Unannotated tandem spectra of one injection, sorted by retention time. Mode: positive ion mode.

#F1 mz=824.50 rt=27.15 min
strong (>30%): 355.0747 549.4935 579.5268 788.6742 804.5377 804.6298 809.1141 811.3416 812.4249 812.5508 813.6636 814.1961 816.5995 817.6134 818.5182 820.7354 822.1133 822.7428

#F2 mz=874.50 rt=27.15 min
strong (>30%): 575.5013 576.5092 577.5153 579.5424 627.5283 847.3482 850.3889 852.7978 853.5133 859.5062 861.0470 861.5166 870.5409 870.7059 871.5596 872.3378 872.9213 874.4957

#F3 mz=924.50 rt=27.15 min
strong (>30%): 112.8951 627.5270 882.5667 903.5596 904.5574 905.8269 907.2535 907.5910 907.8633 908.5588 908.8848 911.0745 911.3369 914.8209 920.5471 920.9392 922.4612 922.9919

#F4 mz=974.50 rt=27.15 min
strong (>30%): 936.2852 953.5780 954.0264 955.9932 958.4509 959.4064 960.7979 961.6055 962.7662 964.3401 965.3934 965.4398 967.1703 968.4778 970.2411 970.5755 971.5657 972.5916

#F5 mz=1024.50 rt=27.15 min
strong (>30%): 988.3767 995.0089 995.8242 996.6087 1001.6158 1002.8868 1004.5601 1006.5709 1008.0471 1011.1596 1012.4636 1013.2649 1014.8147 1015.6282 1016.2391 1017.6275 1020.4312 1022.2606

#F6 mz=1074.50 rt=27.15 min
strong (>30%): 1044.9374 1047.1797 1050.8763 1051.0193 1052.3590 1054.2983 1055.6470 1056.3353 1058.0365 1058.3650 1060.8130 1063.2726 1065.2798 1066.9730 1068.2657 1070.0667 1071.6327 1072.2435

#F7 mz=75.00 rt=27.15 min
strong (>30%): 59.0601 69.0446 70.0635
medium (5-30%): 55.0546 57.0344 57.0569 58.0558 60.0451 60.0793 72.0414 72.0782 72.9401
weak (<5%): 53.0002 53.0375

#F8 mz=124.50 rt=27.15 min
strong (>30%): 58.0659 118.0850
medium (5-30%): 55.0554 59.0728 65.0401 70.0644 72.0804 72.9385 73.0649 77.0391 84.0794 84.9594 100.1132 111.0906 119.0896 120.0835 121.0272 122.0929

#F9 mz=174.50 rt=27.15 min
strong (>30%): 56.9433 84.9609 97.9699 98.9638 114.9592 133.0658 135.0444 141.9595 149.0237 162.1139
medium (5-30%): 91.0564 118.0873 119.0536 157.0919 159.0840 160.1008 163.0416 163.1263

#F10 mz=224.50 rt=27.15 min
strong (>30%): 77.0397 91.0551 93.0707 121.0662 149.0262 165.0554 205.1606
medium (5-30%): 58.0659 79.0547 119.0491 141.0050 166.0587 177.0564 177.1274 210.1285 217.1064 220.1811 222.1155

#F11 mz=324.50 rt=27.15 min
strong (>30%): 98.9823 112.8960 114.8898 122.9228 149.0219 193.1214 197.9230 199.1707 251.0449 281.2475 301.1416 307.2477 309.2052 311.3000 317.1160
medium (5-30%): 171.0976 230.8705 303.1417

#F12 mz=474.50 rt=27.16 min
strong (>30%): 341.0210 342.0210 429.0888 430.0930 445.1221 446.1231 447.1230 462.1490
medium (5-30%): 147.0691 207.0313 221.0870 343.0167 369.1249 431.0919 448.1287 455.3151 459.1751 460.1983

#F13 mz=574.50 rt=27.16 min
strong (>30%): 557.4498 559.4650 560.4734 561.4880 569.4338 570.4285
medium (5-30%): 112.8955 279.2306 281.2421 317.2691 515.4469 550.6252 551.4956 558.4564 562.4823 563.4189 564.3732 571.4376

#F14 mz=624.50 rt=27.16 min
strong (>30%): 355.0682 610.1851 611.1783 612.1798 619.4823
medium (5-30%): 221.0822 281.2481 356.0682 357.0667 577.4854 608.4275 613.4130 614.1745 615.4408 617.4741 618.4782 620.4914 621.4903

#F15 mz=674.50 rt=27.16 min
strong (>30%): 112.8966 341.0178 342.0202 355.0780 429.0914 430.0938 431.0901 616.4741 634.4792 651.4351 653.3909 655.4201 657.4373 661.4360 666.3729 669.3173 670.4840 671.4213

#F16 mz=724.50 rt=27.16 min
strong (>30%): 112.8957 184.0771 411.3478 436.7117 551.5137 646.6062 701.4272 701.5646 703.5560 704.5992 705.5155 705.6013 706.1871 707.4207 713.3488 714.5845 719.4399 721.5056

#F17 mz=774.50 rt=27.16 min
strong (>30%): 670.5572 751.5403 758.2305 759.2266 760.2182 761.2178 772.2755
medium (5-30%): 112.8970 750.4490 752.5952 752.6287 757.5422 766.6993 767.5504 768.4869 769.5206 769.9954 771.8893

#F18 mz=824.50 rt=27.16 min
strong (>30%): 112.8929 355.0731 575.4895 576.5080 799.5903 804.2653 807.5002 808.5042 811.9330 813.6492 814.0753 814.6475 816.5112 817.5764 819.4973 820.5754 821.5663 822.6682

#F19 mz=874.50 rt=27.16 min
strong (>30%): 112.8937 577.5146 603.5324 627.5432 841.4456 850.7817 852.7933 853.2867 855.5179 855.6255 857.2057 858.2756 859.4979 859.7013 861.5610 863.5352 872.5505 872.7069

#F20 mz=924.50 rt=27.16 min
strong (>30%): 627.5304 901.5242 902.5249 905.5270 906.5162 907.2507 908.2484 908.8082 909.3395 909.5274 910.9978 912.9510 914.1548 914.5775 916.5090 917.5225 918.4464 922.9043

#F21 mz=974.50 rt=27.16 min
strong (>30%): 826.4291 862.9875 946.9890 948.4099 949.5876 950.9914 959.5171 960.3050 960.5859 964.3744 966.1808 966.8174 968.9747 969.9332 971.6147 972.2247 972.4022 972.5798

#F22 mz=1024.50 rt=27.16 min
strong (>30%): 984.2932 1001.2775 1001.4518 1002.0056 1002.4121 1005.2496 1006.6740 1007.7605 1009.8270 1010.3754 1014.6277 1015.6226 1016.8599 1017.9518 1020.3832 1021.2618 1021.7484
medium (5-30%): 1022.3406

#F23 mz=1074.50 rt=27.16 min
strong (>30%): 1042.8933 1044.0337 1044.4204 1050.3555 1052.3085 1054.0406 1054.4359 1055.5184 1056.9275 1059.3622 1060.2332 1062.2554 1063.4615 1063.9971 1065.5566 1066.1389 1070.5055 1072.4332

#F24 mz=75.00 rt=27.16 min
strong (>30%): 59.0594 60.0455 69.0439
medium (5-30%): 53.0406 55.0546 57.0423 57.0562 58.0654 60.0804 61.0239 61.0410 70.0619 71.9511 72.0445 72.0814 72.9359

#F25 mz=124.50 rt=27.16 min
strong (>30%): 58.0657 118.0862
medium (5-30%): 57.0641 57.9367 59.0727 62.9309 65.0390 70.0649 72.0801 72.9378 73.0636 77.0394 80.0511 84.9602 91.0541 108.0797 119.0901 122.0965

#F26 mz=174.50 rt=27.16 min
strong (>30%): 56.9428 84.9602 97.9694 135.0451 141.9585 149.0243 162.1126
medium (5-30%): 98.9649 118.0866 119.0491 131.9314 133.0644 133.9301 135.0994 137.0887 143.9632 160.1015 161.1151

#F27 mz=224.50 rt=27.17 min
strong (>30%): 77.0399 91.0546 93.0704 121.0663 149.0232 159.0660 165.0556 205.1605 220.1828 222.1151
medium (5-30%): 79.0543 141.0016 141.9594 163.0403 203.1462 217.1071 217.1683 219.1756

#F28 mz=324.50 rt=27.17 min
strong (>30%): 98.9830 111.1155 112.8938 114.8925 133.0909 147.0746 149.0203 169.1125 197.9285 212.8421 242.9216 243.2233 258.8577 273.1909 283.1747 301.1378 305.2544 307.2553

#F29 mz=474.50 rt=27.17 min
strong (>30%): 341.0198 429.0882 445.1224 446.1182
medium (5-30%): 147.0656 207.0318 221.0852 281.0598 324.9885 342.0214 343.0151 369.1195 370.1355 430.0880 431.0896 447.1194 461.4325 462.1474

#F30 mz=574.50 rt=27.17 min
strong (>30%): 550.6279 559.4642 560.4663 561.4857 563.4305 569.4296 570.4293
medium (5-30%): 279.2273 521.4133 533.4547 552.4658 553.4713 557.4594 558.4519 561.3858 562.4897 567.4368 571.4171

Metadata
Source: Homo sapiens
Mass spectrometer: TripleTOF 5600+
Material: serum
Method: SWATH positive mode
Clinical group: NASH with hepatocellular carcinoma
Data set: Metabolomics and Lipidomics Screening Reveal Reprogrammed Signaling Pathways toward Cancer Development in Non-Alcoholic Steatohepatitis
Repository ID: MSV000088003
